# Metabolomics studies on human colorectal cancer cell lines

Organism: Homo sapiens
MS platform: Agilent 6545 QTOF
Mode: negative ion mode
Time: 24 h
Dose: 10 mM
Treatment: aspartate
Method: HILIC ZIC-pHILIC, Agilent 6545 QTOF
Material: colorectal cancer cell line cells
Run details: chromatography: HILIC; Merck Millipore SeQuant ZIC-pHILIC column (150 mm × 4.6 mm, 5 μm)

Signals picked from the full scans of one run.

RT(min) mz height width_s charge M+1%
28.76 822.779 4.4e3 3 - -
28.76 908.744 4.4e3 3 - -
28.76 196.920 4.3e3 3 - -
28.76 214.931 3.8e3 6 - -
28.76 197.975 3.6e3 10 - -
28.76 604.840 3.6e3 4 - -
28.76 362.894 3.5e3 7 - -
28.76 275.880 3.5e3 5 - -
28.76 302.948 3.5e3 14 - -
28.76 987.006 3.3e3 11 - -
28.76 829.765 3.2e3 3 - -
28.76 985.724 2.9e3 3 1 99
28.76 907.746 2.8e3 3 - -
28.76 443.868 2.7e3 3 - -
28.76 288.901 2.5e3 3 - -
28.76 200.955 2.2e3 5 - -
28.77 197.958 6.9e3 10 - -
28.77 302.928 6.9e3 11 - -
28.77 115.934 6.3e3 7 - -
28.77 178.910 5.6e3 6 - -
28.77 199.954 3.5e3 11 - -
28.77 288.877 3.4e3 4 - -
28.77 288.948 2.9e3 22 - -
28.78 100.934 7.8e3 7 - -
28.78 132.923 7.1e3 8 - -
28.78 132.938 4.0e3 9 - -
28.78 100.946 3.7e3 9 - -
28.78 541.474 3.7e3 18 - -
28.78 178.926 3.6e3 3 - -
28.78 109.942 3.6e3 20 - -
28.78 483.881 3.5e3 9 - -
28.78 301.931 3.3e3 14 - -
28.78 241.982 2.7e3 8 - -
28.80 242.979 5.4e3 15 - -
28.80 251.049 2.9e3 9 - -
28.80 98.957 2.6e3 18 - -
28.80 541.498 2.0e3 5 - -
28.81 1047.903 9.6e3 7 - -
28.81 241.964 5.4e3 6 - -
28.81 394.997 2.6e3 6 - -
28.82 485.157 2.3e3 4 - -
28.83 164.003 2.1e3 7 - -
28.83 332.924 2.0e3 3 - -
28.84 670.098 3.7e3 4 - -
28.86 250.977 4.0e3 23 - -
28.89 292.911 6.1e3 5 - -
28.91 298.156 2.4e3 20 - -
28.92 254.021 2.8e3 3 - -
28.92 388.913 2.2e3 12 - -
28.93 276.065 2.6e3 5 - -
28.93 1171.973 2.0e3 8 - -
28.94 79.958 4.6e3 27 - -
28.94 257.928 2.8e3 4 - -
28.94 196.905 2.3e3 20 - -
28.94 630.014 2.1e3 20 - -
28.94 334.543 2.0e3 11 - -
28.95 90.010 9.0e3 112 - -
28.95 137.955 5.5e3 20 - -
28.95 604.107 2.5e3 3 - -
28.95 255.251 2.2e3 12 - -
28.97 247.458 6.9e3 5 - -
28.97 184.938 3.9e3 14 - -
28.97 306.076 3.3e3 49 - -
28.97 500.151 2.6e3 26 - -
28.97 88.988 2.2e3 22 - -
28.97 139.938 2.0e3 5 - -
28.98 137.940 9.4e3 20 - -
28.98 162.956 4.0e3 12 - -
28.99 331.000 4.4e3 7 - -
28.99 332.902 3.8e3 24 - -
28.99 328.945 3.4e3 47 - -
28.99 265.166 2.5e3 10 - -
28.99 327.183 2.2e3 14 - -
28.99 529.040 2.0e3 14 - -
28.99 345.042 2.0e3 18 - -
28.99 509.877 2.0e3 9 - -
28.99 109.955 2.0e3 7 - -
29.00 604.014 7.1e3 45 - -
29.00 394.996 5.4e3 10 - -
29.00 166.054 4.4e3 213 - -
29.00 312.192 2.8e3 18 - -
29.00 253.527 2.6e3 17 - -
29.00 166.070 2.6e3 133 - -
29.00 594.986 2.2e3 16 - -
29.00 339.922 2.1e3 14 - -
29.00 648.817 2.1e3 13 - -
29.00 209.026 2.1e3 9 - -
29.00 291.158 2.1e3 7 - -
29.00 492.860 2.0e3 10 - -
29.00 188.981 2.0e3 10 - -
29.01 510.875 4.7e3 46 1 44
29.01 79.969 2.8e3 11 - -
29.01 471.116 2.7e3 24 - -
29.01 294.984 2.4e3 20 - -
29.01 338.993 2.4e3 11 - -
29.01 501.148 2.1e3 13 - -
29.01 303.113 2.1e3 14 - -
29.02 499.148 7.6e3 25 - -
29.02 297.172 5.0e3 17 - -
29.02 132.938 2.9e3 10 - -
29.02 183.012 2.7e3 20 - -
29.02 623.822 2.6e3 11 - -
29.02 561.860 2.5e3 8 - -
29.02 590.849 2.5e3 14 - -
29.02 578.842 2.4e3 7 - -
29.02 597.822 2.3e3 5 - -
29.02 674.808 2.3e3 11 - -
29.02 488.961 2.2e3 22 - -
29.02 570.838 2.2e3 16 - -
29.02 355.097 2.1e3 5 - -
29.02 391.116 2.1e3 14 - -
29.02 604.810 2.0e3 6 - -
29.02 614.844 2.0e3 4 - -
29.02 640.828 2.0e3 7 - -
29.03 474.864 6.9e3 3 1 38
29.03 527.066 6.5e3 6 - -
29.03 494.993 4.0e3 9 - -
29.03 544.990 3.9e3 19 - -
29.03 485.158 3.8e3 12 - -
29.03 355.077 3.6e3 60 - -
29.03 370.867 3.3e3 6 - -
29.03 441.894 3.2e3 10 - -
29.03 418.098 3.1e3 11 - -
29.03 426.082 3.0e3 10 - -
29.03 605.017 2.7e3 22 1 60
29.03 326.206 2.6e3 10 - -
29.03 381.905 2.4e3 10 - -
29.03 535.076 2.3e3 16 - -
29.03 194.988 2.3e3 15 - -
29.03 577.817 2.1e3 12 - -
29.03 701.797 2.0e3 3 - -
29.04 397.082 5.5e3 11 - -
29.04 344.061 4.4e3 25 - -
29.04 276.044 4.2e3 21 - -
29.04 251.049 4.2e3 16 - -
29.04 265.152 3.7e3 5 - -
29.04 189.047 3.0e3 6 - -
29.04 545.844 2.6e3 7 - -
29.04 412.093 2.1e3 5 - -
29.04 234.923 2.0e3 9 - -
29.04 360.035 2.0e3 16 - -
29.06 121.029 5.7e3 55 - -
29.06 380.926 3.7e3 6 - -
29.06 426.077 3.5e3 9 - -
29.06 486.135 2.4e3 25 - -
29.07 165.018 7.3e3 66 - -
29.07 528.041 5.7e3 55 - -
29.07 208.042 5.3e3 110 - -
29.07 398.063 2.8e3 18 - -
29.07 100.946 2.7e3 9 - -
29.09 411.112 3.5e3 4 - -
29.09 854.166 2.2e3 22 - -
29.09 534.579 2.0e3 5 - -
29.10 241.000 2.1e3 3 - -
29.13 335.043 3.0e3 7 - -
29.16 247.457 6.1e3 6 - -
29.16 240.015 2.0e3 9 - -
29.17 469.943 2.4e3 36 - -
29.17 605.112 2.3e3 10 - -
29.18 209.008 2.8e3 28 - -
29.19 344.062 4.3e3 7 - -
29.19 604.140 2.1e3 11 - -
29.19 269.012 2.1e3 23 - -
29.20 1006.999 1.9e3 15 - -
29.21 358.880 2.6e3 76 - -
29.21 209.027 2.4e3 18 - -
29.21 634.103 2.2e3 6 - -
29.21 345.046 2.1e3 5 - -
29.24 235.007 3.6e3 24 - -
29.25 444.995 5.1e3 23 - -
29.27 338.992 2.1e3 5 - -
29.28 281.001 4.0e3 9 - -
29.28 231.004 4.0e3 26 - -
29.29 355.075 2.9e3 5 - -
29.29 294.134 2.2e3 10 - -
29.30 527.066 5.7e3 18 - -
29.30 430.995 2.2e3 18 - -
29.30 291.158 2.1e3 6 - -
29.30 635.097 2.1e3 3 - -
29.31 265.151 5.3e3 7 - -
29.31 254.001 2.9e3 16 - -
29.31 135.962 2.8e3 5 - -
29.31 471.116 2.5e3 16 - -
29.31 77.970 2.4e3 4 - -
29.33 265.148 4.4e3 69 - -
29.33 265.167 2.5e3 39 - -
29.33 298.155 2.0e3 7 - -
29.33 373.104 2.0e3 10 - -
29.34 398.064 3.3e3 43 - -
29.35 543.581 2.0e3 5 - -
29.36 326.030 4.9e3 30 - -
29.36 90.021 4.5e3 112 - -
29.36 472.966 2.1e3 7 - -
29.36 240.997 2.0e3 9 - -
29.37 1170.976 9.7e3 134 - -
29.37 223.188 2.1e3 3 - -
29.38 276.062 2.0e3 13 - -
29.39 560.898 4.1e3 20 - -
29.39 111.013 3.4e3 104 - -
29.39 670.118 3.3e3 6 - -
